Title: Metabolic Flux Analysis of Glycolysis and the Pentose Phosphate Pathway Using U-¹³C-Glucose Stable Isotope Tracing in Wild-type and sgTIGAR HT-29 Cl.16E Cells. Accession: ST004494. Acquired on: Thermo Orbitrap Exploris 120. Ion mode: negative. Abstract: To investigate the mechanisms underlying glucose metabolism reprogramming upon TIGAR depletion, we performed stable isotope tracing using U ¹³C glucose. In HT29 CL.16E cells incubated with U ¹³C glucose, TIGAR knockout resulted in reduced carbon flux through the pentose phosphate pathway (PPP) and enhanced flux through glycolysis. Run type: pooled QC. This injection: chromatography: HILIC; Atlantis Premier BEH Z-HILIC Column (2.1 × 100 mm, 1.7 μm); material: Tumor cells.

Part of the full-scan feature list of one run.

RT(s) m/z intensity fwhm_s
218 92.034 1.4e5 12
218 189.861 1.4e5 2
218 108.032 1.4e5 3
218 147.019 1.3e5 3
218 192.856 1.3e5 2
218 694.478 1.2e5 2
218 155.866 1.0e6 3
218 104.035 9.7e5 3
218 253.093 6.0e5 5
218 284.775 4.8e5 3
218 281.249 4.2e5 10
218 282.778 3.3e5 3
218 594.536 3.1e5 3
218 161.022 2.9e5 11
218 111.020 2.7e5 12
218 536.577 2.3e5 2
218 174.839 2.2e5 3
218 842.344 2.2e5 2
218 474.624 2.1e5 2
218 844.341 2.1e5 1
218 193.816 2.0e5 4
218 610.510 2.0e5 2
218 476.622 1.9e5 2
218 172.843 1.8e5 3
218 486.999 1.8e5 2
218 146.863 1.8e5 2
218 590.542 1.7e5 2
218 288.769 1.7e5 2
218 652.494 1.7e5 1
218 98.949 1.4e5 4
218 190.859 1.3e5 2
219 209.949 1.1e6 2
219 286.772 3.7e5 3
219 608.513 2.1e5 2
219 154.869 1.9e5 4
219 228.813 1.7e5 2
219 484.999 1.2e5 2
219 119.947 1.2e6 2
219 146.966 6.5e5 2
219 283.264 6.1e5 15
219 204.005 5.3e5 2
219 121.944 4.0e5 2
219 300.749 2.1e5 2
219 226.816 2.0e5 3
219 256.236 1.9e5 12
219 147.045 1.2e5 5
220 71.014 1.1e6 5
220 231.023 9.5e5 1
220 116.072 7.9e5 3
220 116.972 7.6e5 2
220 108.902 5.5e5 3
220 94.925 4.9e5 1
220 110.899 3.7e5 3
220 135.921 2.4e5 2
220 118.970 2.1e5 3
220 373.125 2.1e5 2
220 137.918 1.2e5 6
221 118.051 1.2e6 1
221 75.009 9.5e5 12
221 85.004 6.8e5 15
221 277.074 4.8e5 2
221 306.088 3.1e5 2
221 401.075 2.4e5 2
221 160.061 2.4e5 3
221 293.049 1.8e5 2
221 323.044 1.8e5 2
221 72.993 1.7e5 8
221 253.217 1.7e5 33
221 83.025 2.1e5 11
221 359.120 1.8e5 3
221 312.926 1.7e5 4
221 247.063 1.5e5 2
221 187.042 1.3e5 3
222 132.946 1.0e6 2
222 118.051 1.0e6 3
222 143.035 7.3e5 4
222 263.059 3.8e5 3
222 177.040 2.4e5 3
222 125.024 1.9e5 5
222 664.764 1.6e5 6
222 223.020 1.2e5 5
222 161.046 1.2e6 6
222 662.766 1.8e5 2
222 760.743 1.7e5 13
222 99.009 1.7e5 4
222 762.741 1.4e5 9
222 95.014 4.0e5 4
222 83.014 3.7e5 5
223 87.009 6.6e5 4
223 97.029 2.2e5 5
223 212.023 1.8e5 3
223 210.963 1.5e5 14
223 217.012 1.4e5 4
223 614.928 1.2e5 3
224 230.923 4.4e5 8
224 96.020 3.9e5 3
224 145.027 3.6e5 2
224 80.002 3.5e5 3
224 135.042 3.3e5 2
224 160.038 3.1e5 1
224 118.016 2.7e5 1
224 144.032 2.7e5 2
224 119.024 2.0e5 1
224 626.828 1.5e5 6
224 920.758 1.5e5 7
224 430.873 1.4e5 9
224 288.979 1.2e5 1
225 622.831 7.6e5 9
225 134.943 7.3e5 9
225 720.808 5.6e5 8
225 729.882 2.5e5 9
225 126.031 1.9e5 14
225 355.919 1.8e5 11
225 187.001 1.7e5 10
225 1016.737 1.7e5 9
225 143.970 1.2e5 7
225 426.877 9.7e5 9
225 524.854 7.3e5 8
225 818.785 5.0e5 8
225 916.762 3.6e5 4
225 943.808 3.6e5 7
225 257.969 2.2e5 8
225 822.782 1.7e5 9
225 958.695 1.7e5 3
225 858.720 1.6e5 11
225 216.028 1.4e5 3
226 232.921 2.3e5 5
226 1042.780 2.0e5 7
226 847.830 2.0e5 6
226 526.852 4.6e5 8
226 787.790 1.8e5 7
227 239.997 1.8e5 11
227 396.980 1.4e5 9
228 338.929 3.4e5 8
228 886.762 3.3e5 8
228 436.906 2.8e5 8
228 410.908 2.7e5 10
228 827.859 1.8e5 6
228 634.899 1.3e5 8
228 201.071 7.2e5 8
228 631.905 3.0e5 9
228 926.832 2.3e5 7
228 212.023 2.3e5 3
228 885.766 2.0e5 7
228 983.743 1.9e5 5
228 494.957 1.6e5 8
228 607.006 1.3e5 6
229 454.918 1.1e6 7
229 330.898 8.6e5 8
229 846.827 8.0e5 7
229 980.741 7.6e5 8
229 338.969 6.5e5 10
229 534.923 5.5e5 10
229 142.975 4.7e5 9
229 139.976 2.6e5 8
229 1014.739 1.9e5 3
229 453.896 1.5e5 9
229 528.850 1.4e5 9
229 748.850 1.1e6 7
229 310.934 8.2e5 9
229 71.876 7.6e5 7
229 356.940 7.3e5 8
229 1038.783 7.0e5 7
229 506.888 7.0e5 8
229 148.007 6.8e5 6
229 826.856 6.7e5 10
229 944.804 5.9e5 7
229 604.865 5.0e5 9
229 722.806 4.8e5 8
229 828.855 4.2e5 9
229 82.762 4.0e5 6
229 337.974 3.6e5 11
229 490.857 2.9e5 10
229 72.098 2.7e5 7
229 984.739 2.5e5 8
229 632.863 2.5e5 4
229 93.648 2.4e5 7
229 690.808 2.1e5 10
229 724.805 2.1e5 8
229 332.896 1.8e5 7
229 730.839 1.5e5 7
229 637.891 1.4e5 3
229 71.987 1.4e5 7
229 88.237 1.3e5 7
229 821.785 1.3e5 3
229 588.834 1.2e6 9
229 408.911 1.0e6 8
229 632.900 8.6e5 9
229 552.896 7.7e5 7
229 982.741 7.0e5 8
229 730.877 5.8e5 8
229 606.862 4.1e5 8
229 245.984 3.7e5 3
229 924.833 3.7e5 8
229 788.785 2.9e5 8
229 203.074 2.6e5 8
229 441.938 2.4e5 3
229 82.984 2.0e5 7
229 1022.810 1.8e5 8
229 539.915 1.7e5 3
